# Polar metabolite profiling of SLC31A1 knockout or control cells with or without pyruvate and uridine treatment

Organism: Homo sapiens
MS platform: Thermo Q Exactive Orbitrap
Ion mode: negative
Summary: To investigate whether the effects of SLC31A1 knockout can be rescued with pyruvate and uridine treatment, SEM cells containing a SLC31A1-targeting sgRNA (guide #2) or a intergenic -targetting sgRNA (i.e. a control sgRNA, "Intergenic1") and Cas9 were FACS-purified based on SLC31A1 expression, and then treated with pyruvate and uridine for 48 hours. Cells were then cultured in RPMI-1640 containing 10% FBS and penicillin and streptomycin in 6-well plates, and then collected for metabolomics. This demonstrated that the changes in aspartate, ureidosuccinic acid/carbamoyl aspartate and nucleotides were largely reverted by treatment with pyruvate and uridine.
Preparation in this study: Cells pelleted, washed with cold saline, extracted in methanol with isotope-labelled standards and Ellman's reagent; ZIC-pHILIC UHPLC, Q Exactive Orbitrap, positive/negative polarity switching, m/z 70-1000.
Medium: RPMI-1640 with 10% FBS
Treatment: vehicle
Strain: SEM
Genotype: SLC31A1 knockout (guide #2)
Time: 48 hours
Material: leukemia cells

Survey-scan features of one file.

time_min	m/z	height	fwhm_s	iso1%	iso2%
2.37	138.020	2.2e6	5	-	-
2.52	170.002	5.2e6	18	7	34
2.59	94.981	3.6e6	18	-	-
2.67	178.992	6.5e7	79	7	4
2.67	148.994	5.7e7	82	7	4
2.67	222.982	1.4e7	61	8	5
2.67	446.972	1.3e7	54	-	-
2.67	138.020	2.2e6	20	-	-
2.71	447.975	2.2e6	53	-	-
2.82	120.999	1.6e7	70	-	-
2.82	147.020	3.1e6	81	-	-
2.89	94.981	3.4e6	18	-	-
2.89	126.968	1.6e6	8	-	-
2.92	410.961	7.6e6	20	15	7
2.92	381.970	2.4e6	27	-	-
2.92	161.989	2.1e6	75	-	-
2.92	122.991	1.7e6	6	-	-
2.94	319.970	1.8e6	27	-	-
2.99	458.909	1.5e7	27	17	16
2.99	94.981	3.4e6	35	-	-
3.02	122.007	3.3e6	70	-	-
3.02	170.010	2.8e6	22	-	-
3.02	124.994	1.8e6	6	-	-
3.07	150.002	5.2e6	81	-	-
3.12	124.994	3.1e6	7	-	-
3.12	138.986	2.5e6	9	-	-
3.12	107.991	1.8e6	10	-	-
3.14	126.968	9.3e6	10	-	-
3.16	428.933	1.6e7	40	16	5
3.17	365.975	6.2e6	31	14	-
3.19	338.958	7.0e6	46	-	-
3.19	426.938	1.4e8	40	17	-
3.19	193.008	1.6e7	192	-	-
3.19	292.965	9.1e6	53	13	-
3.22	129.019	3.3e6	7	-	-
3.24	185.965	4.0e6	56	-	-
3.27	139.989	2.6e6	6	-	-
3.31	154.963	2.6e7	69	-	-
3.31	129.019	1.9e7	7	6	-
3.31	228.951	8.1e6	53	-	-
3.31	156.959	2.6e6	65	-	-
3.31	101.024	2.5e6	16	-	-
3.34	184.961	5.9e7	62	-	-
3.34	186.957	6.0e6	53	-	-
3.34	111.009	2.7e6	21	-	-
3.34	142.963	1.6e6	52	-	-
3.38	382.948	2.7e6	46	-	-
3.39	822.914	4.7e6	46	-	-
3.39	289.954	2.6e6	50	-	-
3.39	99.009	2.2e6	16	-	-
3.41	110.991	1.6e7	12	-	-
3.44	395.176	2.1e6	9	-	-
3.44	291.957	1.9e6	28	-	-
3.44	155.967	1.8e6	58	-	-
3.48	258.018	1.8e6	7	-	-
3.49	122.991	3.7e7	15	-	-
3.49	153.993	7.8e6	16	-	-
3.49	395.000	2.4e6	9	-	-
3.51	257.866	1.8e6	9	-	-
3.53	394.897	2.4e6	6	-	-
3.54	106.996	2.7e6	6	-	-
3.54	153.988	1.6e6	15	-	-
3.56	258.088	3.4e6	6	-	-
3.56	94.996	3.0e6	12	-	-
3.56	153.067	1.7e6	32	-	-
3.58	395.035	2.3e6	7	-	-
3.58	123.999	3.9e6	18	-	-
3.58	194.011	1.8e6	10	-	-
3.58	229.016	1.7e6	11	-	-
3.61	110.991	2.4e7	13	7	-
3.61	257.875	2.7e6	4	-	-
3.61	154.996	1.8e6	15	-	-
3.66	257.963	4.2e6	19	-	-
3.66	138.968	1.6e6	10	-	-
3.66	215.988	1.6e6	13	-	-
3.68	122.991	4.6e7	13	-	-
3.68	153.993	7.7e6	4	-	-
3.68	258.091	5.0e6	10	-	-
3.68	153.988	2.1e6	6	-	-
3.70	395.050	1.6e6	5	-	-
3.71	395.174	2.8e6	10	-	-
3.73	106.996	4.2e6	12	-	-
3.73	257.875	3.5e6	6	-	-
3.76	398.958	3.4e6	28	-	-
3.76	123.056	1.7e6	49	-	-
3.78	152.983	2.1e6	9	-	-
3.80	258.010	6.0e6	19	-	-
3.81	123.999	7.2e6	10	-	-
3.81	106.996	4.6e6	13	-	-
3.81	153.988	2.6e6	13	-	-
3.81	175.486	2.2e6	27	-	-
3.81	243.985	1.8e6	17	-	-
3.81	112.987	1.7e6	25	-	-
3.83	107.991	7.1e6	38	-	-
3.83	394.758	3.3e6	19	-	-
3.83	168.046	1.9e6	15	-	-
3.85	258.018	2.6e6	11	-	-
3.86	138.980	1.8e6	12	-	-
3.88	122.991	5.8e7	9	-	-
3.90	260.980	3.1e7	98	-	-
3.90	110.991	2.7e7	9	-	-
3.90	258.090	6.0e6	9	-	-
3.90	257.866	3.4e6	11	-	-
3.90	154.996	2.4e6	22	-	-
3.90	235.977	1.8e6	21	-	-
3.93	200.984	2.1e6	10	-	-
3.93	188.984	1.8e6	7	-	-
3.93	129.019	1.8e6	16	-	-
3.93	123.009	1.6e6	10	-	-
3.95	395.036	2.8e6	8	-	-
3.95	257.963	6.1e6	28	-	-
3.97	258.010	7.4e6	13	-	-
3.97	394.747	1.6e6	4	-	-
3.98	107.991	6.1e6	7	-	-
3.98	175.010	6.0e6	98	-	-
3.98	87.996	2.6e6	6	-	-
4.00	122.991	5.6e7	6	-	-
4.00	257.875	5.3e6	17	-	-
4.00	123.986	3.6e6	78	-	-
4.00	201.002	2.1e6	15	-	-
4.00	153.988	2.0e6	12	-	-
4.00	241.974	2.0e6	7	-	-
4.02	257.954	6.6e6	4	13	-
4.03	394.944	1.3e7	41	-	-
4.07	258.019	3.2e6	14	-	-
4.08	168.984	5.9e6	106	-	-
4.08	94.996	3.8e6	35	-	-
4.08	138.968	2.8e6	9	-	-
4.08	189.979	2.1e6	9	-	-
4.10	257.865	2.6e6	3	-	-
4.10	306.949	2.1e6	41	-	-
4.10	138.020	2.3e7	44	-	-
4.10	124.994	1.0e7	63	-	-
4.10	111.994	2.9e6	89	-	-
4.10	176.984	2.0e6	22	-	-
4.13	106.996	5.7e6	7	-	-
4.13	353.975	2.8e6	12	-	-
4.13	229.975	2.2e6	16	-	-
4.13	243.985	2.0e6	10	-	-
4.15	110.991	3.7e7	37	-	-
4.15	171.015	6.7e6	61	-	-
4.15	154.995	3.0e6	25	-	-
4.15	257.937	2.5e6	7	-	-
4.15	229.016	2.4e6	6	-	-
4.15	138.980	2.3e6	13	-	-
4.15	168.046	2.2e6	30	-	-
4.15	178.987	2.0e6	16	-	-
4.15	197.977	1.8e6	12	-	-
4.18	153.992	9.6e6	10	-	-
4.18	258.094	6.3e6	7	-	-
4.18	173.007	2.7e6	16	-	-
4.18	352.981	2.6e6	52	-	-
4.18	215.988	2.3e6	27	-	-
4.18	228.008	2.1e6	28	-	-
4.20	394.760	3.8e6	6	-	-
4.20	189.979	2.4e6	7	-	-
4.22	257.945	3.3e6	7	-	-
4.23	257.869	5.0e6	6	-	-
4.23	87.996	3.4e6	18	-	-
4.23	174.002	3.2e6	33	-	-
4.23	234.970	1.8e6	6	-	-
4.25	154.985	1.0e7	117	-	-
4.25	307.004	3.1e6	6	-	-
4.25	175.982	2.0e6	7	-	-
4.27	352.971	1.4e7	102	-	-
4.27	215.995	5.9e6	96	-	-
4.27	379.008	1.6e6	24	-	-
4.30	153.993	9.3e6	6	-	-
4.30	107.991	6.7e6	78	-	-
4.30	106.996	4.8e6	9	-	-
4.30	108.003	1.6e6	22	-	-
4.32	258.026	2.6e6	38	-	-
4.32	258.096	4.4e6	6	-	-
4.32	135.056	2.8e6	7	-	-
4.32	201.002	1.7e6	9	-	-
4.35	122.991	5.2e7	6	-	-
4.35	197.481	3.0e6	19	-	-
4.35	156.001	1.7e6	9	-	-
4.37	205.987	1.0e7	105	-	-
4.37	301.012	7.5e6	97	17	-
4.37	154.996	3.6e6	16	-	-
4.39	258.010	7.7e6	21	-	-
4.40	122.991	5.9e7	7	-	-
4.40	257.967	2.0e7	109	-	-
4.40	153.992	1.0e7	6	-	-
4.40	217.987	5.9e6	105	-	-
4.40	162.002	5.6e6	102	-	-
4.40	171.988	5.5e6	101	-	-
4.40	164.989	3.9e6	149	-	-
4.40	138.991	2.8e6	12	-	-
4.40	175.982	2.6e6	12	-	-
4.40	243.985	2.5e6	13	-	-
4.42	351.979	2.0e7	106	-	-
4.42	232.974	1.6e7	104	-	-
4.42	262.983	4.1e6	6	-	-
4.42	184.023	2.9e6	47	-	-
4.42	138.942	1.6e6	28	-	-
4.44	395.036	3.7e6	6	-	-
4.44	258.018	3.3e6	7	-	-
4.44	307.023	2.6e6	6	-	-
4.45	138.989	5.6e6	6	-	-
4.45	226.009	5.1e6	96	-	-
4.45	257.865	2.8e6	9	-	-
4.45	307.128	1.6e6	9	-	-
4.47	394.881	2.0e6	5	-	-
4.47	395.000	5.2e6	10	-	-
4.47	87.996	3.4e6	15	-	-
4.47	229.975	2.0e6	9	-	-
4.47	178.987	1.6e6	7	-	-
4.49	394.751	2.9e6	3	-	-
4.50	258.000	7.8e6	77	-	-
4.50	88.107	1.6e6	6	-	-
4.52	258.011	7.5e6	12	-	-
4.52	154.996	3.4e6	7	-	-
4.57	185.969	5.0e6	111	-	-
4.57	189.992	2.6e6	22	-	-
4.57	258.026	2.0e6	3	-	-
4.57	138.968	1.9e6	18	-	-
4.57	156.001	1.8e6	9	-	-
4.59	262.984	2.6e6	6	-	-
4.60	153.993	9.8e6	9	-	-
4.60	261.995	5.2e6	77	-	-
4.60	140.990	1.6e6	25	-	-
4.61	258.099	2.0e6	9	-	-
4.62	230.990	3.8e7	106	-	-
4.62	213.992	2.6e7	106	-	-
4.62	153.992	7.5e6	6	-	-
4.62	228.979	7.4e6	98	-	-
4.62	305.970	4.6e6	90	-	-
4.62	261.974	3.9e6	12	-	-
4.62	164.018	3.5e6	53	-	-
4.62	201.021	3.3e6	77	-	-
4.62	257.938	2.1e6	10	-	-
4.64	350.976	1.3e8	109	-	-
4.64	122.991	5.6e7	12	-	-
4.64	257.963	6.2e6	12	-	-
4.64	395.166	3.3e6	7	-	-
4.64	112.987	2.3e6	16	-	-
4.64	168.046	2.1e6	6	-	-
4.66	258.019	3.1e6	12	-	-
4.67	153.992	9.5e6	10	-	-
4.67	201.992	7.8e6	98	-	-
4.67	277.995	5.0e6	64	-	-
4.67	175.486	3.6e6	10	-	-
4.67	352.981	2.5e6	28	-	-
4.67	189.979	1.6e6	6	-	-
4.69	138.986	3.8e8	111	-	-
4.69	197.987	1.2e8	109	-	-
4.69	110.991	3.1e7	6	-	-
4.69	257.996	2.1e7	105	-	-
4.69	258.088	5.5e6	20	-	-
4.69	212.018	3.0e6	25	-	-
4.69	188.984	2.5e6	12	-	-
4.69	147.015	1.7e6	9	-	-
4.69	201.002	1.6e6	6	-	-
4.69	178.987	1.6e6	12	-	-
4.71	229.987	3.0e8	108	-	-
4.71	257.960	9.4e6	74	-	-
4.72	273.976	5.6e7	108	-	-
4.72	303.975	4.4e7	108	-	-
4.72	227.005	1.7e7	102	-	-
4.72	87.996	4.3e6	10	-	-
4.72	200.013	2.8e6	84	-	-
4.72	175.982	1.9e6	9	-	-
4.74	257.946	3.6e6	12	-	-
4.74	258.027	2.3e6	9	-	-
4.74	154.994	2.0e6	15	-	-
4.77	174.984	2.0e7	96	-	-
4.77	304.978	6.9e6	97	25	-
4.77	395.000	5.5e6	13	-	-
4.79	261.215	3.1e6	106	-	-
4.79	232.993	4.0e6	10	-	-
4.79	154.996	3.0e6	25	-	-
4.79	184.023	2.7e6	13	-	-
4.79	257.951	2.3e6	6	-	-
4.79	197.006	2.2e6	15	-	-
4.79	173.007	1.9e6	12	-	-
4.79	88.107	1.7e6	15	-	-
4.79	215.988	1.6e6	7	-	-
4.81	395.008	8.4e6	33	-	-
4.82	172.023	1.0e7	99	-	-
4.82	245.982	7.9e6	104	-	-
4.82	214.987	4.4e6	98	-	-
4.82	395.172	4.3e6	10	-	-
4.82	198.014	2.3e6	10	-	-
4.82	229.999	2.3e6	7	-	-
4.82	189.992	1.9e6	6	-	-
4.84	258.019	3.5e6	17	-	-
4.84	231.982	2.7e7	98	15	-
4.84	231.990	2.5e7	105	-	-
4.84	153.992	1.0e7	12	-	-
4.84	170.995	9.3e6	98	-	-
4.84	124.987	3.5e6	41	-	-
4.84	205.974	2.6e6	56	-	-
4.84	197.481	1.7e6	9	-	-
4.87	230.982	7.7e6	14	-	-
4.87	154.963	7.0e6	25	-	-
4.87	123.994	5.2e6	104	-	-
4.87	174.002	3.5e6	50	-	-
4.87	235.977	1.7e6	18	-	-
4.89	307.014	1.9e6	9	-	-
4.89	261.980	2.8e7	96	-	-
4.89	277.975	6.0e6	45	-	-
4.89	225.997	3.8e6	6	-	-
4.89	154.002	2.4e6	7	-	-
4.89	243.985	1.8e6	6	-	-
4.89	140.990	1.7e6	10	-	-
4.91	309.985	6.5e6	95	-	-
4.92	260.987	2.5e7	108	-	-
4.92	153.993	1.0e7	15	-	-
4.92	151.981	8.2e6	87	-	-
4.92	257.963	6.5e6	13	-	-
4.92	202.987	3.1e6	59	-	-
4.92	168.046	2.6e6	22	-	-
4.92	241.974	2.0e6	4	-	-
4.92	178.987	1.9e6	10	-	-
4.93	257.878	2.2e6	7	-	-
4.94	124.994	1.0e7	61	-	-
4.94	135.986	8.0e6	112	-	-
4.94	258.094	5.9e6	7	-	-
4.94	257.874	5.4e6	12	-	-
4.94	177.979	4.9e6	25	-	-
4.94	215.988	3.0e6	18	-	-
4.96	397.964	2.9e7	99	21	-
4.96	274.980	8.5e6	93	-	-
4.96	108.004	2.2e6	44	-	-
4.96	176.984	2.0e6	9	-	-
4.99	257.982	2.7e9	108	14	11
4.99	306.986	5.6e8	105	13	9
4.99	138.020	3.2e7	75	-	-
4.99	242.982	1.7e7	95	-	-
4.99	199.010	1.7e7	108	-	-
4.99	138.988	6.2e6	37	-	-
4.99	277.991	5.1e6	18	-	-
4.99	134.007	4.2e6	50	-	-
4.99	139.985	3.2e6	95	-	-
4.99	197.977	2.0e6	6	-	-
5.01	398.958	6.2e6	41	-	-
5.01	262.988	3.3e6	58	-	-
5.01	395.000	6.3e6	9	-	-
5.01	212.984	6.3e6	108	-	-
5.01	256.974	5.4e6	19	-	-
5.01	94.996	3.9e6	7	-	-
5.01	154.003	2.8e6	7	-	-
5.03	395.036	4.5e6	5	-	-
5.04	196.979	1.7e7	111	-	-
5.04	233.982	1.4e7	104	-	-
5.04	123.999	9.8e6	89	-	-
5.04	153.992	8.2e6	12	-	-
5.04	198.002	4.1e6	33	-	-
5.04	243.985	2.2e6	6	-	-
5.04	189.992	1.9e6	27	-	-
5.04	258.099	1.7e6	5	-	-
5.06	257.937	3.2e6	18	-	-
5.06	198.990	9.4e6	109	-	-
5.06	203.995	8.0e6	96	-	-
5.06	216.979	6.6e6	105	-	-
5.06	275.972	5.5e6	108	-	-
5.06	200.984	2.0e6	7	-	-
5.08	394.966	2.3e9	105	16	8
5.08	244.974	7.1e6	105	-	-
5.08	306.949	2.8e6	59	-	-
5.09	308.991	7.7e6	96	-	-
5.09	394.751	3.9e6	6	-	-
5.09	88.107	2.1e6	15	-	-
5.09	234.985	2.0e6	22	-	-
5.11	260.992	3.5e7	96	-	-
5.11	257.945	3.6e6	18	-	-
5.11	790.943	3.7e8	59	36	23
5.11	87.885	1.8e7	52	-	-
5.11	199.983	6.7e6	99	-	-
5.11	87.996	5.9e6	6	-	-
5.11	87.884	5.2e6	67	-	-
5.11	139.023	2.8e6	33	-	-
5.13	257.954	8.8e6	56	-	-
5.14	152.989	2.1e8	117	4	-
5.14	276.988	3.4e7	93	-	-
5.14	394.944	2.2e7	64	-	-
5.14	394.939	1.7e7	98	-	-
5.14	257.963	7.4e6	9	-	-
5.14	394.931	7.2e6	84	-	-
5.14	204.979	6.8e6	95	-	-
5.14	278.983	4.1e6	24	-	-
5.14	321.985	3.7e6	21	-	-
5.14	352.981	2.3e6	13	-	-
5.14	112.987	2.2e6	12	-	-
5.14	234.970	2.0e6	25	-	-
5.16	394.912	1.1e7	25	20	-
5.16	307.023	2.6e6	12	-	-
5.16	396.022	2.1e6	65	-	-
5.16	169.992	1.1e8	112	-	-
5.16	122.991	5.8e7	13	-	-
5.16	139.989	2.5e7	109	-	-
5.16	140.982	1.9e7	105	-	-
5.16	98.743	4.8e6	102	-	-
5.16	214.995	3.1e6	15	-	-
5.18	395.009	8.9e6	24	-	-
5.18	394.764	3.9e6	7	-	-
5.19	153.997	4.0e8	111	7	5
5.19	275.980	5.0e7	108	-	-
